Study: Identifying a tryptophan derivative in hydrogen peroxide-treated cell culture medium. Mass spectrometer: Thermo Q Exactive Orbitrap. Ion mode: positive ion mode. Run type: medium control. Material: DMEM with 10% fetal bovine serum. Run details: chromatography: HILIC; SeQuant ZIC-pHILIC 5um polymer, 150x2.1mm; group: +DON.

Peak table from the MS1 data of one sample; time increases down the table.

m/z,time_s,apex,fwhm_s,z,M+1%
145.0132,843,3.0e4,26,-,-
148.0602,844,5.5e4,37,-,-
259.1127,847,3.2e4,47,-,-
262.0499,849,3.7e5,36,-,-
212.1501,850,1.1e5,17,-,-
287.1357,851,3.2e4,12,-,-
312.6007,853,2.7e5,14,-,-
212.0379,853,1.2e5,12,1,7
309.0890,853,1.1e5,15,-,-
277.1022,853,9.8e4,12,-,-
616.1685,853,7.1e4,15,1,64
645.1744,853,6.4e4,17,-,-
307.0822,853,6.2e4,17,-,-
308.0857,853,4.7e4,15,-,-
184.0280,853,3.2e4,25,-,-
310.5939,854,3.5e5,15,-,-
618.1751,854,2.8e5,15,-,-
619.1786,854,1.8e5,15,-,-
308.5873,854,1.7e5,15,-,-
620.1824,854,1.4e5,15,-,-
313.0968,854,1.4e5,17,-,-
194.0842,854,5.7e4,93,1,21
721.1592,854,5.1e4,14,-,-
310.5889,854,4.9e4,12,-,-
307.5840,854,4.3e4,17,-,-
643.1680,854,3.3e4,15,1,30
489.1324,854,3.0e4,14,-,-
212.1507,855,9.6e4,29,-,-
139.0501,855,6.9e4,72,-,-
90.0555,857,4.6e4,51,-,-
212.0393,858,1.1e5,24,-,-
263.0866,860,7.8e4,17,-,-
566.1703,860,6.8e4,15,-,-
561.1535,861,6.3e4,15,1,31
280.0767,861,5.0e4,14,2,37
564.1636,861,3.3e4,14,1,31
283.5883,862,2.5e5,15,-,-
281.0800,862,2.1e5,14,2,28
282.5850,862,9.9e4,15,2,29
249.0709,864,3.7e4,12,-,-
224.9784,867,6.6e4,37,-,-
198.9429,867,6.1e4,57,-,-
240.9559,867,4.0e4,37,-,-
340.0269,867,3.7e4,34,-,-
142.9385,869,3.7e5,34,-,-
262.8871,869,1.2e5,19,-,-
183.9648,869,5.4e4,34,-,-
257.9316,871,6.9e4,14,-,-
467.1877,872,3.5e4,59,1,31
221.0069,876,4.0e4,24,-,-
276.9635,878,7.7e4,22,1,11
822.9897,878,5.0e4,12,1,32
104.1262,878,5.0e4,14,-,-
363.0143,879,2.5e5,12,-,-
244.0230,879,1.7e5,30,1,9
593.0023,879,1.5e5,12,1,11
478.0084,879,1.4e5,12,-,-
260.0004,879,1.4e5,26,-,-
230.9945,879,1.2e5,10,-,-
707.9958,879,1.1e5,11,1,19
250.0166,879,6.9e4,12,-,-
135.0235,879,5.7e4,10,-,-
465.9248,879,5.4e4,19,-,-
937.9834,879,5.3e4,11,1,31
218.9741,880,9.1e4,30,-,-
104.0878,880,8.8e4,14,-,-
212.0377,880,8.2e4,18,-,-
292.9411,880,6.5e4,23,-,-
366.9084,880,4.1e4,20,-,-
114.0915,882,4.0e5,762,-,-
137.9830,882,2.2e5,23,-,-
202.9966,882,1.1e5,27,1,13
482.9639,883,5.0e4,18,-,-
597.9576,883,4.1e4,18,-,-
134.1175,883,3.5e4,37,-,-
319.0955,883,3.4e4,44,-,-
712.9511,883,3.1e4,16,-,-
252.9762,884,1.5e5,22,-,-
367.9698,884,6.3e4,19,-,-
292.9812,884,4.2e4,12,-,-
391.9573,884,3.4e4,22,-,-
310.0077,886,1.5e5,12,-,-
105.1106,887,3.8e5,20,1,3
470.8801,887,3.1e4,22,-,-
188.1151,888,1.6e5,15,2,15
239.1382,888,1.0e5,743,-,-
212.1508,888,8.7e4,15,-,-
235.9122,888,7.7e4,404,-,-
257.9315,888,7.4e4,12,-,-
145.0135,888,3.0e4,35,-,-
176.9612,890,1.4e5,89,-,-
124.0412,891,9.4e4,23,-,-
142.9384,892,3.8e5,37,-,-
262.8870,892,1.3e5,15,-,-
205.1542,892,5.3e4,19,-,-
224.9784,894,8.2e4,142,1,12
212.0395,894,7.5e4,19,-,-
206.1514,894,3.5e4,20,-,-
212.1519,895,5.1e4,10,-,-
240.9559,895,4.8e4,106,-,-
106.0502,895,3.8e4,26,-,-
120.0657,896,1.5e5,30,-,-
260.1961,898,1.1e5,16,1,13
198.9429,898,6.8e4,97,-,-
148.0602,898,6.3e4,25,-,-
153.0770,899,7.8e4,30,-,-
124.0413,902,1.0e5,19,-,-
90.0555,902,4.3e4,74,-,-
118.0794,903,8.6e4,55,-,-
89.0715,903,8.5e4,22,-,-
212.0393,903,6.1e4,11,-,-
319.2218,903,3.7e4,25,1,19
265.1110,910,4.9e4,40,-,-
218.9836,910,4.9e4,200,-,-
132.0768,910,4.8e4,6,-,-
223.9443,910,3.8e4,243,-,-
122.0814,910,3.1e4,58,-,-
164.0844,910,3.1e4,33,-,-
73.0767,914,5.0e4,24,-,-
92.0712,917,4.4e4,48,-,-
194.1170,923,3.4e4,267,-,-
124.0412,927,1.1e5,12,-,-
306.0746,930,3.2e4,12,-,-
311.0913,931,2.2e5,12,1,5
309.0845,931,4.8e4,14,1,22
203.0061,938,8.0e4,157,-,-
365.6778,938,6.8e4,21,2,38
142.9480,939,1.2e5,164,-,-
164.9298,941,4.7e4,171,-,-
90.0919,942,3.9e5,75,-,-
220.9248,942,5.6e4,172,-,-
212.1514,952,4.7e4,14,-,-
175.1438,952,3.2e4,19,-,-
313.1069,954,1.1e5,12,-,-
273.1548,957,3.0e4,28,-,-
201.9721,959,3.7e4,186,-,-
212.0381,963,4.7e4,29,-,-
203.1499,964,2.3e5,20,1,7
83.0861,966,3.2e4,49,-,-
124.0412,975,1.2e5,8,-,-
164.1279,975,4.7e4,40,-,-
214.6463,977,3.1e4,25,2,25
217.9496,981,4.0e4,208,-,-
166.0642,988,7.7e4,532,-,-
212.1498,989,4.6e4,40,-,-
76.0763,995,1.6e5,25,-,-
179.1281,996,9.9e4,25,2,18
357.2485,999,9.1e4,25,1,17
165.0674,1000,6.5e4,526,-,-
298.1864,1002,3.8e4,35,-,-
189.1594,1009,2.6e5,18,1,6
212.0394,1011,4.7e4,41,-,-
124.0413,1013,1.1e5,12,-,-
124.0413,1024,1.1e5,19,-,-
124.0412,1039,1.2e5,20,-,-
100.0761,1043,9.8e4,37,-,-
117.1024,1043,5.3e4,29,-,-
115.0868,1047,3.3e5,29,1,4
138.1138,1047,9.9e4,28,-,-
121.0876,1047,7.5e4,26,-,-
70.0658,1047,6.5e4,33,-,-
140.1079,1047,3.5e4,22,-,-
122.0846,1054,3.0e4,33,-,-
212.0378,1057,5.0e4,42,-,-
72.0814,1071,4.9e4,233,-,-
216.6313,1074,5.3e4,22,-,-
162.1315,1075,4.6e4,22,-,-
247.1644,1075,4.3e4,37,-,-
144.1018,1079,1.7e5,22,1,7
124.0412,1079,1.2e5,42,-,-
212.0392,1079,5.1e4,55,-,-
123.5943,1088,1.7e5,19,-,-
88.0875,1088,7.9e4,33,-,-
165.0700,1088,3.0e4,396,-,-
255.0967,1092,2.1e5,33,1,10
123.0553,1093,1.3e5,43,-,-
130.0975,1097,3.3e4,47,-,-
235.0796,1103,4.1e4,177,-,-
124.0413,1104,1.3e5,22,-,-
250.0502,1106,9.9e4,277,-,-
212.0380,1114,5.2e4,11,-,-
139.0501,1117,7.3e4,309,-,-
193.0942,1117,4.3e4,201,-,-
130.1127,1133,3.5e4,15,-,-
267.1118,1138,3.1e4,24,-,-
147.1441,1139,9.8e4,12,-,-
209.0741,1139,6.1e4,27,-,-
155.1609,1139,5.5e4,29,-,-
231.0684,1139,3.7e4,24,-,-
191.0761,1140,1.6e5,24,-,-
147.0799,1140,1.3e5,12,-,-
155.0913,1140,8.2e4,14,-,-
130.0591,1140,4.7e4,22,-,-
226.0856,1140,4.7e4,24,-,-
397.1829,1140,4.5e4,63,-,-
358.1994,1142,2.9e5,20,1,12
406.1881,1142,2.3e5,92,1,8
212.0385,1142,7.4e4,36,-,-
191.1020,1143,2.0e5,22,1,7
199.0902,1143,8.1e4,26,-,-
